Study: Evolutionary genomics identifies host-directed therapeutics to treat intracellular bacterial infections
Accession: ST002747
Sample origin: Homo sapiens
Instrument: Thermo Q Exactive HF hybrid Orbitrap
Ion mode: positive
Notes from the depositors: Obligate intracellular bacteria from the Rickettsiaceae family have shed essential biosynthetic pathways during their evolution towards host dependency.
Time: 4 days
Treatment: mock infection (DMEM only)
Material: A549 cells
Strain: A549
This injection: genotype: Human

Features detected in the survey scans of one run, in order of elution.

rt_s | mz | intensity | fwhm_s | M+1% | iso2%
415 | 731.9990 | 1.9e6 | 10 | - | -
415 | 572.9895 | 2.6e5 | 8 | - | -
415 | 733.9961 | 2.3e6 | 10 | - | -
415 | 735.9931 | 1.9e6 | 10 | 8 | 62
415 | 118.0651 | 1.8e6 | 2 | - | -
415 | 132.1019 | 1.4e6 | 1 | - | -
415 | 730.0019 | 9.4e5 | 10 | 10 | -
415 | 106.0863 | 8.0e5 | 4 | 4 | -
415 | 739.9872 | 5.2e5 | 10 | - | -
416 | 79.9897 | 4.7e5 | 2 | - | -
416 | 563.5233 | 3.0e5 | 4 | - | -
416 | 158.1175 | 1.2e6 | 4 | 8 | -
416 | 444.0565 | 2.7e5 | 5 | - | -
417 | 717.0608 | 1.8e6 | 5 | 8 | 41
417 | 709.0726 | 1.6e6 | 5 | 9 | -
417 | 552.0600 | 3.9e5 | 4 | - | -
417 | 553.0585 | 3.6e5 | 4 | - | -
417 | 446.0535 | 3.4e5 | 5 | 20 | 58
417 | 338.0499 | 3.3e5 | 5 | - | -
417 | 340.0471 | 3.1e5 | 5 | - | -
417 | 499.0567 | 2.9e5 | 4 | - | -
417 | 551.0615 | 2.6e5 | 3 | - | -
417 | 497.0597 | 2.5e5 | 5 | 13 | -
417 | 707.0756 | 4.0e5 | 5 | 9 | -
417 | 554.0571 | 3.2e5 | 4 | - | -
418 | 118.0651 | 2.2e6 | 3 | - | -
418 | 100.0757 | 9.3e5 | 3 | - | -
418 | 244.0928 | 4.1e5 | 5 | - | -
418 | 112.0505 | 3.7e5 | 6 | - | -
419 | 61.0398 | 3.4e5 | 9 | - | -
420 | 184.9329 | 4.3e5 | 6 | - | -
420 | 186.9299 | 2.5e5 | 7 | - | -
420 | 172.9562 | 1.8e6 | 4 | - | -
420 | 174.9533 | 5.1e5 | 5 | - | -
420 | 213.9825 | 3.9e5 | 4 | - | -
420 | 83.0604 | 3.4e5 | 19 | - | -
420 | 166.0723 | 3.0e5 | 4 | - | -
420 | 204.1789 | 2.6e5 | 2 | - | -
421 | 133.1052 | 2.6e6 | 3 | 6 | -
421 | 100.0756 | 1.5e6 | 3 | 8 | -
421 | 77.0390 | 2.6e5 | 7 | - | -
421 | 252.0452 | 7.1e5 | 9 | 15 | -
421 | 159.9691 | 4.5e5 | 8 | - | -
421 | 97.9687 | 3.4e5 | 8 | - | -
421 | 295.1651 | 3.2e5 | 5 | - | -
421 | 180.9895 | 4.1e5 | 8 | - | -
421 | 95.0491 | 3.8e5 | 28 | - | -
421 | 186.9808 | 2.6e5 | 8 | - | -
421 | 154.9902 | 2.5e5 | 8 | - | -
422 | 141.9585 | 2.0e6 | 4 | 6 | 3
422 | 85.0284 | 1.5e6 | 3 | 7 | -
422 | 205.1204 | 9.6e5 | 3 | - | -
422 | 138.9953 | 5.4e5 | 8 | - | -
422 | 242.0788 | 5.4e5 | 2 | - | -
422 | 206.1355 | 5.3e5 | 3 | - | -
422 | 113.9637 | 4.3e5 | 8 | - | -
422 | 314.6979 | 3.1e5 | 5 | - | -
422 | 61.0398 | 4.6e5 | 25 | - | -
422 | 139.9878 | 2.5e5 | 8 | - | -
423 | 258.1082 | 2.7e5 | 4 | - | -
423 | 243.1704 | 3.7e5 | 4 | - | -
423 | 240.7654 | 3.1e5 | 8 | - | -
424 | 238.7682 | 3.5e5 | 6 | - | -
424 | 77.0390 | 2.7e5 | 2 | - | -
424 | 79.9897 | 4.1e5 | 8 | - | -
424 | 74.0964 | 9.6e5 | 7 | - | -
424 | 313.1432 | 7.9e5 | 28 | - | -
425 | 186.0690 | 3.7e5 | 3 | - | -
425 | 141.9586 | 1.4e6 | 2 | 3 | -
426 | 106.0863 | 1.2e6 | 5 | - | -
426 | 119.0815 | 5.5e5 | 3 | - | -
426 | 184.9854 | 4.9e5 | 10 | - | -
426 | 103.9556 | 3.1e5 | 4 | - | -
426 | 214.1016 | 4.4e5 | 12 | - | -
426 | 77.0390 | 2.9e5 | 5 | - | -
427 | 428.2042 | 3.3e5 | 4 | 17 | -
427 | 186.1124 | 2.3e6 | 4 | 11 | -
427 | 162.0760 | 4.7e5 | 10 | - | -
427 | 313.0963 | 3.8e5 | 3 | - | -
429 | 141.1134 | 2.8e5 | 22 | - | -
429 | 100.0757 | 1.6e6 | 7 | - | -
429 | 74.0964 | 1.1e6 | 5 | - | -
429 | 214.0999 | 3.7e5 | 13 | - | -
429 | 123.0553 | 1.3e6 | 21 | - | -
429 | 217.1659 | 6.2e5 | 3 | - | -
429 | 85.0284 | 2.6e5 | 4 | - | -
430 | 329.0049 | 4.6e5 | 26 | - | -
430 | 130.0863 | 1.8e6 | 3 | 6 | 11
430 | 87.0998 | 1.6e6 | 2 | - | -
430 | 186.0759 | 1.2e6 | 5 | - | -
430 | 69.0699 | 7.7e5 | 3 | - | -
430 | 138.0550 | 7.1e5 | 5 | - | -
430 | 102.1277 | 6.1e5 | 27 | - | -
430 | 233.1122 | 6.0e5 | 11 | - | -
430 | 263.0243 | 5.9e5 | 5 | - | -
430 | 241.1118 | 4.0e5 | 4 | - | -
430 | 142.5790 | 2.8e5 | 2 | - | -
431 | 353.1917 | 2.5e6 | 4 | 16 | -
431 | 121.1050 | 1.0e6 | 1 | - | -
431 | 144.0654 | 5.0e5 | 5 | - | -
